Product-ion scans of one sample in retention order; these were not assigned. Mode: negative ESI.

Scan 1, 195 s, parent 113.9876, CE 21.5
mass	RA
68.9943	100
69.9976	96
97.9298	90
113.9875	18

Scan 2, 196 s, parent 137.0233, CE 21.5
mass	RA
93.0332	100
105.0793	5
108.0203	6
137.0233	88

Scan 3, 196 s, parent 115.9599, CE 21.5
mass	RA
70.0295	7
70.0338	14
99.9243	100
115.9590	6

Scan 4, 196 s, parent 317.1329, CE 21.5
mass	RA
66.9994	4
80.0617	4
147.0548	14
162.0247	16
163.0325	100
219.0594	91
255.1860	7
275.1227	86
289.1742	57
317.1323	33

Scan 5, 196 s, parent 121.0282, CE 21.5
mass	RA
68.3617	3
94.0280	3
97.2675	7
100.7434	2
121.0282	100

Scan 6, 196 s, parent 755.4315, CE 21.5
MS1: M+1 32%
mass	RA
112.9847	9
115.9194	9
158.9748	15
163.0326	51
357.1661	15
375.1749	13
431.2002	19
449.2118	13
737.4153	9
755.4314	100

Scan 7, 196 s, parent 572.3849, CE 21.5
mass	RA
56.9303	5
163.0323	5
287.2863	31
288.2924	10
512.3627	100
513.3676	33

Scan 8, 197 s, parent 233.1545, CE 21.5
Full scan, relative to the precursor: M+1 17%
mass	RA
70.8815	3
70.8856	1
83.0486	2
129.0179	1
163.0324	1
188.9425	1
233.1543	100

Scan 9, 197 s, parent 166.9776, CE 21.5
mass	RA
57.9745	1
69.2332	4
135.0089	1
166.9813	100

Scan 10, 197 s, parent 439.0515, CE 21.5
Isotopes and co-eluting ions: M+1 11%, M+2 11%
mass	RA
68.9941	7
112.9842	66
162.0249	5
163.0324	15
325.0586	100

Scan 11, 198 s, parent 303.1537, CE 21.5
mass	RA
70.0291	23
70.0335	22
100.9322	11
115.9194	17
144.9223	21
163.0326	56
199.8508	20
200.8581	42
275.1591	33
303.1538	100

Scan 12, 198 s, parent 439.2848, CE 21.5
mass	RA
68.9940	2
112.9842	19
163.0329	4
325.0587	24
325.0970	1
326.0588	2
373.7525	1
439.2855	100

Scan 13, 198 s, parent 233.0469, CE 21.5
mass	RA
54.0656	2
83.0487	5
99.0072	3
129.0173	3
144.8495	2
163.0323	3
163.0850	2
194.1993	2
198.7710	3
233.0469	100

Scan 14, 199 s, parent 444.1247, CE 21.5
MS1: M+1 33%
mass	RA
99.9244	65
100.9322	15
115.9194	33
144.9223	42
399.1269	100
400.1366	6

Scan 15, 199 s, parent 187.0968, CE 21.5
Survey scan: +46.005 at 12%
mass	RA
59.0122	4
99.9243	4
113.9249	8
125.0957	49
126.0990	3
142.8976	5
143.8980	8
158.8918	9
159.8931	7
187.0970	100

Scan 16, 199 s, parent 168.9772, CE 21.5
mass	RA
125.0598	3
125.0958	31
168.9773	100

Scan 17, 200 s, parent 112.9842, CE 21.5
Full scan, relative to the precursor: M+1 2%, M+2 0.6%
mass	RA
68.9942	100
112.9842	10

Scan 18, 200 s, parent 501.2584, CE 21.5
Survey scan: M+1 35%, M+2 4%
mass	RA
163.0325	100
501.2583	29

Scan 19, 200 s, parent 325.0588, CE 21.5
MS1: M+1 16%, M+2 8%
mass	RA
161.0170	1
162.0247	29
163.0325	15
325.0588	100

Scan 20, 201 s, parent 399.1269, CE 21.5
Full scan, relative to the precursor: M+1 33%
mass	RA
100.9325	1
115.9194	3
163.0324	1
381.1176	3
384.1031	1
399.1271	100

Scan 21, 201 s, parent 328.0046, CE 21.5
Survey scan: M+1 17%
mass	RA
162.0244	6
165.9781	100
328.0042	29

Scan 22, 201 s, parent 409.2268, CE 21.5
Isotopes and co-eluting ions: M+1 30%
mass	RA
66.0681	1
152.9851	12
163.0328	2
255.2326	19
264.1572	1
409.2270	100

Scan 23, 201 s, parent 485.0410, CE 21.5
mass	RA
53.9275	6
196.0373	9
287.2863	6
288.2927	100

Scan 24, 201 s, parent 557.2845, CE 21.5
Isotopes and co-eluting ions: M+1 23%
mass	RA
163.0325	100
219.0594	41
288.2924	9
393.2438	8
557.2810	8

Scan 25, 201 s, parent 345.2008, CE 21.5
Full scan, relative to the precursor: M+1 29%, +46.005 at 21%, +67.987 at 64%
mass	RA
147.0552	7
162.0251	5
163.0325	44
285.1880	2
299.2018	47
299.2331	3
317.2051	21
345.2007	100

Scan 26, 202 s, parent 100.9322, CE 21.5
mass	RA
83.9294	1
100.9321	100

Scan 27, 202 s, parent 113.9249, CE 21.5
mass	RA
68.9943	14
69.9976	11
97.9299	10
113.9249	100

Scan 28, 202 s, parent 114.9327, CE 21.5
mass	RA
68.9943	7
97.9300	9
99.9243	90
114.9328	100

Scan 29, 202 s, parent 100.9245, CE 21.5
mass	RA
99.9244	29
100.8985	1
100.9247	22
100.9322	100

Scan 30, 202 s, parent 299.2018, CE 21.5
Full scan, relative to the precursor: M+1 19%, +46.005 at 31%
mass	RA
298.9778	2
299.0292	2
299.0926	1
299.2017	100
299.2546	17
299.3540	1

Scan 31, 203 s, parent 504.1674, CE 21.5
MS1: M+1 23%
mass	RA
56.0168	2
56.0199	5
150.0009	9
163.0326	5
164.0359	2
165.0287	7
166.0315	2
177.0915	2
314.0675	2
504.1678	100

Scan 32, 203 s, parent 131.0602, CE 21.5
mass	RA
85.0646	3
87.0438	11
98.9378	6
99.9243	22
113.9249	72
131.0603	100

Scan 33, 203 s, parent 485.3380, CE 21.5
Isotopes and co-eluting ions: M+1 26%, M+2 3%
mass	RA
53.9276	5
196.0374	9
288.2927	100
485.3380	93

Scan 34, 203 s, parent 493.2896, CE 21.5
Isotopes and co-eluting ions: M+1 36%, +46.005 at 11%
mass	RA
163.0326	100
493.2901	11

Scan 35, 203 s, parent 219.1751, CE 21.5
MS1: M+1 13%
mass	RA
218.8513	1
219.0620	2
219.1304	1
219.1750	100
219.2188	1

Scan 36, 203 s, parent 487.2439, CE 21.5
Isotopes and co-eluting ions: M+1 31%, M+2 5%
mass	RA
70.9456	2
163.0331	1
165.9785	1
288.2928	2
289.2967	2
290.2993	5
311.1234	1
323.1220	3
487.2428	100

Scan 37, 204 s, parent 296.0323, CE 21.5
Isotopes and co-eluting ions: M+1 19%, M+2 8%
mass	RA
147.9012	1
171.1017	1
190.9360	1
195.1383	1
277.2183	2
278.2212	1
296.0323	100

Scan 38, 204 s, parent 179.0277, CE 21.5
mass	RA
69.0733	35
84.9892	4
115.9191	4
131.0600	2
134.8739	9
134.9866	7
145.0399	3
146.0475	11
162.0249	8
179.0276	100

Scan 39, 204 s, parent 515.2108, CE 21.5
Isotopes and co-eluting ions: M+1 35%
mass	RA
76.8931	10
100.9321	17
115.9192	36
158.9746	84
163.0330	100
204.8604	9
286.8168	9
288.2930	15
289.2963	12
290.2982	12

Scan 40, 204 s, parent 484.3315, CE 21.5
mass	RA
115.9191	7
158.9744	16
163.0320	5
196.0373	11
287.2863	98
288.2921	14
352.1989	4
484.3314	100

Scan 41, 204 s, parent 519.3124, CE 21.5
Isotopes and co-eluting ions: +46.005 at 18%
mass	RA
87.0913	2
115.9195	2
158.9740	4
162.0246	2
163.0329	16
165.9780	3
364.7480	2
407.2554	3
428.4230	2
519.3117	100

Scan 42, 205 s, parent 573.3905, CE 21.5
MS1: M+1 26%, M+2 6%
mass	RA
57.0423	6
163.0326	4
288.2927	31
513.3692	100

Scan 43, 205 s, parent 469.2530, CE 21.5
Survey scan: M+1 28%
mass	RA
68.9942	4
112.9843	42
131.0602	2
163.0325	47
469.2475	100

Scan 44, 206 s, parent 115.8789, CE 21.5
mass	RA
99.9244	100
115.8815	5

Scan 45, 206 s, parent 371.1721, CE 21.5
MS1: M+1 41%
mass	RA
277.2179	14
311.2053	100
371.1710	5

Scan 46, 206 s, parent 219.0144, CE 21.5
mass	RA
219.1308	1
219.1750	100
219.2103	1
219.2195	1

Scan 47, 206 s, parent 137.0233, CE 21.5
mass	RA
79.9485	5
93.0331	100
109.0281	6
137.0231	84

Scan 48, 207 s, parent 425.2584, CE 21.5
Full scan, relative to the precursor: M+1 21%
mass	RA
69.0234	2
69.0275	10
77.0560	1
163.0325	1
261.9519	3
425.2581	100

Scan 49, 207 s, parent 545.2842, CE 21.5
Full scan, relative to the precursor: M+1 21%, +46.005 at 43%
mass	RA
163.0325	100
499.2433	9
545.2825	16

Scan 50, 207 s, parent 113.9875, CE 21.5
mass	RA
68.9943	100
69.9976	94
97.9299	75
113.9877	16

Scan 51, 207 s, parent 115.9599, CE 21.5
mass	RA
69.0392	28
69.0434	21
99.9244	100
115.9605	6

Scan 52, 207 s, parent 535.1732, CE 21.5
mass	RA
163.0325	100
165.9778	10
368.1858	5

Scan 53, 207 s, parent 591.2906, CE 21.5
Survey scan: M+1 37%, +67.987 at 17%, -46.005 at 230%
mass	RA
163.0326	100
164.0363	5
165.9785	7
253.1450	4
258.1267	4
330.3203	4
545.2829	28

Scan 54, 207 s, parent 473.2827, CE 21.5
mass	RA
112.9841	4
163.0325	9
270.9757	2
279.8936	2
299.2941	2
354.6513	2
390.0334	2
473.2828	100

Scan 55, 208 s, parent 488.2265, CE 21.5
mass	RA
150.0009	100
165.9782	17
390.1200	13

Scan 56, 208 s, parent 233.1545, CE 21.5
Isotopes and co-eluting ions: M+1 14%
mass	RA
83.0486	1
188.9419	1
233.1543	100

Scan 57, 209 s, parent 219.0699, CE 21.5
mass	RA
219.1303	1
219.1750	100
219.2105	1
219.2189	1

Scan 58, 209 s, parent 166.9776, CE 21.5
mass	RA
57.9745	1
135.0091	1
166.9813	100

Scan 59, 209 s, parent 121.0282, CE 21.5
mass	RA
60.1206	3
62.3764	2
69.1612	33
69.1654	24
97.2660	5
121.0282	100

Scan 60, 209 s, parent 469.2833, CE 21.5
mass	RA
68.9943	5
70.9806	5
112.9843	55
162.0248	5
163.0325	100

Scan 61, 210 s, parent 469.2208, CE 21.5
mass	RA
68.9943	5
112.9843	53
162.0250	5
163.0325	100

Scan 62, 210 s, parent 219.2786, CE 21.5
mass	RA
219.1306	1
219.1750	100
219.2102	1
219.2192	1

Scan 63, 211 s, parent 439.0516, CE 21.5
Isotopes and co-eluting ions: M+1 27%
mass	RA
68.9941	7
112.9842	78
143.9592	5
156.8273	4
163.0330	11
325.0588	100

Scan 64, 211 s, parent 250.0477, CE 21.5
mass	RA
57.9742	5
70.9818	10
90.0701	3
103.9185	3
112.0174	2
162.0244	6
165.0352	2
250.0478	100

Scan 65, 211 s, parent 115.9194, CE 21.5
mass	RA
71.0120	1
71.0161	1
99.9243	10
115.9194	100

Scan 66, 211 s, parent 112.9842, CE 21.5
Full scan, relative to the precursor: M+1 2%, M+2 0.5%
mass	RA
68.9942	100
112.9843	9

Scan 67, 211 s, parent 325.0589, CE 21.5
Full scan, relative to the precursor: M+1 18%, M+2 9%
mass	RA
162.0247	29
163.0325	16
325.0588	100

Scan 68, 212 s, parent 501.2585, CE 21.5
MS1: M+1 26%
mass	RA
163.0325	100
325.1386	7
501.2580	99

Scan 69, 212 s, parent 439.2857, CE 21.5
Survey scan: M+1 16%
mass	RA
68.9940	2
112.9842	18
162.0252	2
163.0323	3
219.0022	1
219.0220	2
245.2071	1
325.0588	25
326.0636	2
439.2856	100

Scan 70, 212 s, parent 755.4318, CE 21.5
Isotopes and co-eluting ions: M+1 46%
mass	RA
83.9389	5
158.9746	4
163.0325	37
165.9779	4
357.1646	11
375.1734	12
431.2005	18
449.2132	13
737.4260	11
755.4316	100

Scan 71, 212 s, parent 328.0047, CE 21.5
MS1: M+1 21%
mass	RA
162.0246	7
165.9781	100
328.0043	29

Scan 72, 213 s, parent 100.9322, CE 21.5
mass	RA
99.9244	24
100.8981	1
100.9247	24
100.9321	100

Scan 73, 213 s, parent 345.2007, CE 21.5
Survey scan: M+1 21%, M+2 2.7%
mass	RA
147.0553	7
162.0246	6
163.0325	47
283.2178	2
317.2057	29
345.2007	100

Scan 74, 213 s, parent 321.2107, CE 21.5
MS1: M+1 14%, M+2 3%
mass	RA
96.9596	1
115.9193	1
162.8385	1
179.9939	1
180.9970	1
222.0048	3
223.0079	4
279.0710	3
303.1969	1
321.2105	100

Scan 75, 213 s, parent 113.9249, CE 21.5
mass	RA
68.9942	19
69.9976	15
97.9298	12
113.9249	100

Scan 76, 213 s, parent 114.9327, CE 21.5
mass	RA
68.9942	7
97.9300	9
99.9243	76
114.9327	100

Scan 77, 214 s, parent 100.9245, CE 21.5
mass	RA
99.9244	29
100.8980	1
100.9034	1
100.9246	30
100.9321	100
100.9628	1

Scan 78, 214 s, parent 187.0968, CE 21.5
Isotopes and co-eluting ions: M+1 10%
mass	RA
99.9244	3
113.9248	4
115.9192	2
125.0959	46
143.8983	2
158.8923	3
159.8929	4
187.0969	100

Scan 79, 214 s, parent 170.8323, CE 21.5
mass	RA
76.1115	2
115.9196	3
122.1325	2
127.0751	16
170.8322	100

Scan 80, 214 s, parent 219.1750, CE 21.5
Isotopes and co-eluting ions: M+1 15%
mass	RA
69.1299	2
219.1750	100

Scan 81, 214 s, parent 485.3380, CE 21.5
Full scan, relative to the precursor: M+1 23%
mass	RA
53.9276	5
196.0375	8
288.2927	100
485.3380	91

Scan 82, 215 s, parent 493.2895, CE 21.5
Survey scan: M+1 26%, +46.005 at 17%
mass	RA
163.0325	100
493.2902	10

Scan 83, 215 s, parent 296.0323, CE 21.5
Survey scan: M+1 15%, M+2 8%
mass	RA
183.9538	1
200.8584	3
277.2172	2
296.0322	100

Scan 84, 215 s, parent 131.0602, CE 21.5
mass	RA
85.0644	1
87.0437	7
98.9378	1
99.9243	4
113.0229	1
113.9249	11
131.0602	100

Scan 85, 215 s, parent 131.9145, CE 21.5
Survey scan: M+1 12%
mass	RA
69.0906	5
69.0949	7
99.9244	9
100.9322	6
115.9193	100

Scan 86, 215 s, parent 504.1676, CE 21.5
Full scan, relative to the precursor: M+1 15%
mass	RA
56.0198	6
112.8421	1
163.0321	2
164.0359	1
165.0279	1
177.0915	3
188.0268	1
307.2653	2
314.0682	2
504.1674	100

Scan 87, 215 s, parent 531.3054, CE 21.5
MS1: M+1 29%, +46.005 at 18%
mass	RA
163.0325	100
333.1610	18
365.1331	4

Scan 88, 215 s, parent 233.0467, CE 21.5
mass	RA
83.0487	2
163.0327	3
188.9426	2
205.0434	1
233.0467	100

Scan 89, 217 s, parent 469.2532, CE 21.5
mass	RA
107.9070	7
112.9841	10
131.0604	5
163.0325	100
246.0129	7
280.9373	5
320.0768	5
337.0049	5
379.0125	18

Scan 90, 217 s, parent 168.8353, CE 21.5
mass	RA
58.9514	1
82.0245	1
125.0593	2
125.0958	16
134.8934	1
168.8353	100

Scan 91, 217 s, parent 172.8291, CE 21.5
mass	RA
59.0122	4
71.0122	3
99.0075	2
99.9242	7
100.9322	3
111.0802	32
115.9194	5
116.9273	10
129.0907	3
172.8298	100

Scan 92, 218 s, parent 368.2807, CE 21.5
mass	RA
53.0079	13
70.5043	100
73.3624	12
97.6667	12
238.2004	13

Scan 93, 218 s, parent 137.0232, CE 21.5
mass	RA
55.9975	4
71.9168	4
74.0260	4
93.0331	100
99.9240	6
108.0197	4
108.8980	5
137.0232	90

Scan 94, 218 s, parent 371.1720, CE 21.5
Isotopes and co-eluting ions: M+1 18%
mass	RA
277.2171	14
311.2052	100
371.1716	6

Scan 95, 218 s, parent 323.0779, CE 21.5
mass	RA
174.9550	4
181.9897	9
182.9928	8
224.0000	17
225.0036	25
281.0668	22
305.2123	100
323.0779	31

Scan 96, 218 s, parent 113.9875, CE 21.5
mass	RA
68.9916	66
68.9943	41
69.9976	100
97.9299	79
113.9877	17

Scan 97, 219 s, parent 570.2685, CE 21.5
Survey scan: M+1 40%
mass	RA
232.0434	100

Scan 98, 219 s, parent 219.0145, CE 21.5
mass	RA
219.1305	1
219.1750	100
219.2104	1
219.2190	1

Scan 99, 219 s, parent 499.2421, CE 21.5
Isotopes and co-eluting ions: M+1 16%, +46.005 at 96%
mass	RA
73.0004	1
118.8637	1
149.8913	1
163.0326	13
238.2291	1
323.1230	3
335.1226	1
457.4332	1
499.2427	100

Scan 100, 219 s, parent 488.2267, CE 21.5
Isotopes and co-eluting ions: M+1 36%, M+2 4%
mass	RA
150.0008	100
165.9782	8
390.1207	5

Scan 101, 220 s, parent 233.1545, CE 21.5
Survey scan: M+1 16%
mass	RA
83.0486	1
233.1543	100

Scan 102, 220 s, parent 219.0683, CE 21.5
mass	RA
219.1308	1
219.1399	1
219.1750	100
219.2195	1

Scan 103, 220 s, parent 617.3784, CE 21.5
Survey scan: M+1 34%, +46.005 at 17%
mass	RA
163.0325	100
617.3778	5

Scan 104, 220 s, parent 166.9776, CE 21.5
mass	RA
57.9744	1
135.0094	1
166.9814	100

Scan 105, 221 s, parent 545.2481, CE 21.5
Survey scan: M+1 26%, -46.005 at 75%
mass	RA
163.0325	100
499.2425	99

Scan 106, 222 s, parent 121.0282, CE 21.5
mass	RA
58.0066	2
75.0247	2
89.0185	2
94.0282	2
100.9241	3
121.0282	100

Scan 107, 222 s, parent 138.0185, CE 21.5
mass	RA
52.9241	3
94.0364	4
108.0201	14
138.0184	100

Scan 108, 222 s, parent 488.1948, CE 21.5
mass	RA
150.0008	100
165.9781	12
390.1208	6

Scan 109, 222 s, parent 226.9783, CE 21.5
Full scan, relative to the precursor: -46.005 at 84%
mass	RA
68.9943	6
96.1112	6
112.9843	100
130.1334	5
158.9755	6

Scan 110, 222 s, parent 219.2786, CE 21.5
mass	RA
70.9804	100

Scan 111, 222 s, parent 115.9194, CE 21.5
mass	RA
70.8936	1
99.9244	12
115.9194	100

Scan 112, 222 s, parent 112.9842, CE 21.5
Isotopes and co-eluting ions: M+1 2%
mass	RA
68.9942	100
112.9843	10

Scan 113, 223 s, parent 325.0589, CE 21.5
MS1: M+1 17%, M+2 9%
mass	RA
162.0247	30
163.0325	15
325.0589	100

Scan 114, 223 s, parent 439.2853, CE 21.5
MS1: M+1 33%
mass	RA
68.9943	2
112.9842	17
162.0251	1
163.0325	2
298.7462	1
325.0586	22
326.0610	2
439.2854	100

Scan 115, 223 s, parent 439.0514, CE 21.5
mass	RA
88.9691	4
112.9843	83
114.8576	4
163.0322	7
169.1538	4
281.6943	4
322.0296	4
325.0590	100

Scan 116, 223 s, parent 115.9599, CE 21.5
mass	RA
99.9244	100
115.9622	4

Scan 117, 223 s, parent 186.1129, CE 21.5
mass	RA
59.0124	3
70.8923	13
99.9245	4
125.0958	52
139.8879	3
142.8973	5
158.8919	7
186.1127	100

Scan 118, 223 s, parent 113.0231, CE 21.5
mass	RA
68.9942	100

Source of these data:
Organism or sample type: Solanum lycopersicum
MS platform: Thermo Q Exactive Plus Orbitrap
Material: roots
Treatment: control (no waterlogging)
Extract: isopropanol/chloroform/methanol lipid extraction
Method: C30 reversed phase, negative mode
Strain: Moneymaker
Run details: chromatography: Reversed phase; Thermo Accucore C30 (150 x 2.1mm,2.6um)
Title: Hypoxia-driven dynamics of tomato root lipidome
